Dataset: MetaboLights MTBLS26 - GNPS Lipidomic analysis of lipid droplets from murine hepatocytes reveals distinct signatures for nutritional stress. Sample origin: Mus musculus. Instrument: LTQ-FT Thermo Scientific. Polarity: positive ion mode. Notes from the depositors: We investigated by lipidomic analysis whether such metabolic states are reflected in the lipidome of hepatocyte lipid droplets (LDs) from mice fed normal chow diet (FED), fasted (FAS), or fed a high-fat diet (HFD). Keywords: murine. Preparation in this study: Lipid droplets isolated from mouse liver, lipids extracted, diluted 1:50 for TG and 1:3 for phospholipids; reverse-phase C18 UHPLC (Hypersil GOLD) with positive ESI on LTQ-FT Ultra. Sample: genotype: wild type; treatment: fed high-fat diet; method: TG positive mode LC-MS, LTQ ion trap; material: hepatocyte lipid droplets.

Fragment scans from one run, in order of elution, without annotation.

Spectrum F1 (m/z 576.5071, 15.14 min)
{"x": [135.0072, 149.0325, 163.1160, 237.1350, 238.2570, 245.2465, 263.1515, 264.1663, 265.2063, 266.1949, 313.1830, 314.3144, 319.2199, 320.2374, 339.2121, 340.2262, 502.5329, 559.2996],
 "rel": [40, 46, 30, 50, 28, 43, 89, 68, 69, 50, 97, 51, 100, 81, 59, 44, 50, 31]}

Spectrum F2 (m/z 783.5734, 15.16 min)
{"x": [183.9911, 185.0773, 393.3510, 600.4556, 602.6434, 603.5789, 605.4638, 620.4133, 621.5773, 628.5345, 723.4938, 724.4564],
 "rel": [100, 11, 2, 3, 3, 25, 2, 3, 7, 19, 7, 28]}

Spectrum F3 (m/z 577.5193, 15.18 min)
{"x": [134.9785, 148.9836, 150.9877, 163.0551, 165.1218, 237.2424, 239.0747, 247.1489, 263.2314, 264.2419, 265.1890, 313.2272, 314.2730, 319.1816, 320.2126, 321.2013, 339.3719, 503.3835],
 "rel": [13, 16, 8, 11, 8, 8, 31, 29, 7, 13, 100, 37, 7, 7, 12, 18, 7, 14]}

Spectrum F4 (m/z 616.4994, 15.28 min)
{"x": [277.2408, 303.1651, 304.3487, 311.2626, 313.3148, 314.3299, 333.3045, 334.1928, 335.2575, 337.3024, 338.3662, 339.2859, 359.2089, 360.2047, 361.2736, 362.3080, 598.0686, 598.6870],
 "rel": [4, 27, 5, 7, 17, 4, 15, 2, 13, 18, 3, 13, 100, 19, 25, 5, 4, 7]}

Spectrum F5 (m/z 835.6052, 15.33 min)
{"x": [506.5625, 507.5031, 524.3825, 537.8881, 550.3863, 551.2884, 638.6354, 649.5905, 650.3721, 651.6416, 702.4966, 747.4596, 748.5533, 775.4368, 776.4254, 777.1459, 789.7764, 817.0975],
 "rel": [7, 3, 7, 4, 11, 5, 2, 2, 3, 3, 3, 62, 100, 32, 17, 3, 2, 9]}

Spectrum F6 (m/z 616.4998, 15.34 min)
{"x": [277.1718, 303.1671, 304.2696, 311.2193, 313.2716, 314.2849, 333.2520, 335.2227, 336.2666, 337.2100, 338.2024, 339.2152, 340.3935, 359.2122, 360.2177, 361.1555, 362.3019, 598.2777],
 "rel": [3, 29, 5, 4, 18, 4, 11, 12, 3, 17, 4, 13, 2, 100, 21, 22, 4, 7]}

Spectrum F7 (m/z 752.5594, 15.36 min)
{"x": [294.3224, 361.3512, 364.2402, 392.2728, 414.3655, 589.3226, 709.5608, 734.4739],
 "rel": [5, 10, 7, 100, 3, 4, 24, 17]}

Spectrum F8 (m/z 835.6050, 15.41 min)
{"x": [207.9343, 281.2014, 463.0876, 524.2034, 550.3955, 551.2755, 569.5240, 650.6232, 651.5101, 654.7407, 747.5044, 748.6008, 774.4387, 775.3528, 776.1948, 776.7043, 799.5886],
 "rel": [4, 4, 2, 13, 17, 4, 4, 7, 6, 4, 53, 100, 7, 40, 8, 4, 2]}

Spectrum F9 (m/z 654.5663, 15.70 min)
{"x": [265.1010, 297.2892, 319.9961, 339.4179, 340.2241, 341.1853, 342.2898, 355.4293, 356.4193, 357.3611, 367.2803, 371.3505, 465.4388, 492.5323, 493.3930, 635.7634, 636.6949, 637.4996],
 "rel": [21, 33, 15, 14, 11, 12, 21, 31, 25, 22, 16, 16, 100, 34, 77, 22, 87, 37]}

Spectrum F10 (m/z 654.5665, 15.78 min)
{"x": [155.1832, 239.0464, 311.3289, 327.2660, 339.2456, 340.2846, 341.3925, 355.3071, 383.3826, 465.5262, 492.3318, 493.3753, 524.5386, 547.1726, 597.6008, 608.2721, 636.5218, 637.3973],
 "rel": [18, 20, 74, 31, 27, 22, 37, 64, 32, 94, 62, 79, 18, 18, 30, 14, 100, 34]}

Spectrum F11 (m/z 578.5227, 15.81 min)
{"x": [135.0167, 137.0558, 149.0262, 151.0177, 163.0588, 164.9972, 239.0810, 240.0707, 247.1946, 248.1801, 265.2086, 266.1997, 313.2557, 314.2028, 321.2201, 322.2566, 503.4400, 504.5281],
 "rel": [14, 6, 10, 9, 6, 9, 27, 12, 24, 16, 100, 46, 25, 17, 11, 9, 6, 11]}

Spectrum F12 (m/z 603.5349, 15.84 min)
{"x": [149.1652, 151.1620, 163.1422, 165.0367, 177.0880, 247.1853, 262.2788, 263.1554, 264.2251, 265.1957, 319.2507, 321.2006, 339.2700, 341.2801, 529.5075, 547.5778, 584.4141, 585.4619],
 "rel": [9, 4, 6, 7, 5, 30, 6, 4, 25, 100, 5, 14, 32, 5, 19, 4, 9, 5]}

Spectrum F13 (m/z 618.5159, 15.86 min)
{"x": [265.2269, 269.2892, 279.2385, 283.3086, 305.2390, 306.2942, 309.3756, 313.2115, 314.3354, 335.1637, 336.2888, 339.2416, 340.3447, 361.2112, 362.3428, 573.3672, 599.5308, 600.6217],
 "rel": [4, 6, 6, 10, 14, 5, 5, 30, 7, 24, 8, 37, 11, 100, 30, 3, 3, 4]}

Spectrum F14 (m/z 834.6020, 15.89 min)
{"x": [506.3564, 524.2242, 550.3344, 649.5479, 650.5082, 651.6585, 671.7525, 672.7179, 747.4248, 773.3688, 774.3823, 775.4072],
 "rel": [5, 8, 12, 5, 11, 5, 4, 2, 89, 10, 100, 32]}

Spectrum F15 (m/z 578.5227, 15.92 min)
{"x": [135.1392, 137.0308, 149.0345, 151.0679, 163.1448, 165.0667, 239.0670, 240.0709, 247.1801, 248.2645, 265.1851, 266.1803, 313.1942, 314.2480, 321.2569, 322.2406, 503.4399, 504.3709],
 "rel": [13, 7, 12, 11, 9, 7, 31, 12, 28, 15, 100, 43, 22, 14, 18, 6, 8, 10]}

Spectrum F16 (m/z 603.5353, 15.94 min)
{"x": [149.0182, 150.9578, 163.1279, 165.0380, 177.2286, 247.1640, 262.2702, 263.1539, 264.2511, 265.1987, 319.3015, 321.2286, 339.2301, 511.6134, 529.4072, 547.4074, 584.5793, 585.5667],
 "rel": [10, 4, 6, 6, 5, 31, 9, 4, 22, 100, 4, 17, 31, 5, 17, 4, 7, 5]}

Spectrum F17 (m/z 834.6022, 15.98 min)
{"x": [506.3176, 524.4797, 550.3455, 649.4799, 650.4165, 651.5444, 653.7010, 672.5549, 747.4529, 773.4487, 774.3763, 775.3516, 834.6091],
 "rel": [4, 3, 8, 3, 12, 4, 3, 3, 89, 7, 100, 33, 14]}

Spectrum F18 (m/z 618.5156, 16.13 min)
{"x": [264.2887, 269.2609, 283.2142, 305.2026, 306.2980, 313.1820, 314.2484, 335.1735, 336.2114, 339.2240, 340.3542, 361.2495, 362.1996, 573.2978, 599.5114, 600.4493],
 "rel": [6, 2, 7, 16, 3, 24, 4, 31, 6, 41, 9, 100, 22, 2, 6, 5]}

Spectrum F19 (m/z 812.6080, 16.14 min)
{"x": [183.9709, 185.0514, 186.1218, 208.0083, 526.4193, 528.2896, 605.5884, 627.4761, 631.4604, 649.6589, 714.6345, 725.4882, 754.6434],
 "rel": [100, 24, 8, 20, 3, 3, 14, 9, 5, 2, 7, 21, 5]}

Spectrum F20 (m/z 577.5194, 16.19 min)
{"x": [135.0890, 136.9987, 149.0635, 151.0247, 163.0536, 165.0728, 221.0945, 239.0184, 247.1660, 264.2715, 265.1632, 292.3135, 297.2574, 313.2199, 321.2077, 503.3684, 558.4299, 559.4186],
 "rel": [12, 7, 12, 8, 7, 7, 5, 31, 31, 8, 100, 4, 5, 33, 17, 15, 4, 3]}

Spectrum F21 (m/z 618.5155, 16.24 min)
{"x": [264.2418, 279.2220, 305.2408, 306.3361, 313.2269, 314.3400, 335.1901, 336.3206, 339.2084, 340.2933, 361.1974, 362.3233, 600.4222, 601.0321],
 "rel": [6, 3, 9, 3, 21, 5, 20, 5, 34, 7, 100, 15, 5, 2]}

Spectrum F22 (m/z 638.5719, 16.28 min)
{"x": [283.2041, 311.3600, 337.3219, 339.2383, 341.3281, 571.0727, 603.4150, 619.6562, 620.5712, 621.4575],
 "rel": [12, 19, 3, 100, 10, 3, 64, 5, 21, 57]}

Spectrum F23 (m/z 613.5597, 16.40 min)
{"x": [255.1774, 264.2775, 265.2887, 313.2794, 314.2600, 339.3123, 340.2882, 354.9951, 357.0959, 358.1364, 560.3254, 567.9534, 578.6038, 590.9590, 594.8182, 595.5484, 596.4823],
 "rel": [7, 100, 24, 66, 69, 32, 76, 19, 17, 4, 4, 5, 80, 3, 2, 31, 92]}

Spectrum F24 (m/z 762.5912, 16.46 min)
{"x": [183.9746, 184.9449, 185.9370],
 "rel": [100, 28, 12]}

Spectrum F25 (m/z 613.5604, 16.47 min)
{"x": [222.9053, 264.2445, 265.2124, 269.0886, 284.2574, 287.3338, 313.3096, 314.3078, 327.3665, 339.2126, 340.2428, 357.0879, 358.1418, 444.9886, 498.4138, 578.4714, 595.3693, 596.2399],
 "rel": [3, 72, 23, 3, 8, 4, 61, 58, 4, 39, 49, 6, 9, 3, 2, 80, 9, 100]}

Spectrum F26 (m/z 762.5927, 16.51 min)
{"x": [183.9772, 184.9786, 186.0745],
 "rel": [100, 27, 11]}

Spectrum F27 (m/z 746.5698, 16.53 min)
{"x": [184.0826, 309.3636, 463.3255, 464.1818, 551.5455, 605.5025, 730.2728],
 "rel": [22, 6, 13, 6, 5, 100, 6]}

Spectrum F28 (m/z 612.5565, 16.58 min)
{"x": [264.3243, 313.1846, 339.2290, 355.0615, 356.1082, 357.0393, 577.4150, 594.0207, 595.1528, 595.6840],
 "rel": [28, 100, 90, 3, 2, 3, 73, 5, 80, 7]}

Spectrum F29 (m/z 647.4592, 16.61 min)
{"x": [189.0482, 234.9976, 264.2180, 283.3281, 291.0544, 311.2918, 329.1378, 347.1067, 385.1680, 423.2169, 441.1827, 479.2212, 535.2839, 591.3559, 616.4902, 628.4602, 629.4449],
 "rel": [3, 3, 3, 2, 6, 3, 8, 14, 24, 3, 100, 3, 5, 56, 3, 16, 9]}

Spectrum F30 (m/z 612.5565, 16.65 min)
{"x": [264.2935, 313.1990, 339.2129, 357.1147, 577.4080, 593.6147, 595.2454],
 "rel": [40, 100, 70, 5, 66, 2, 89]}
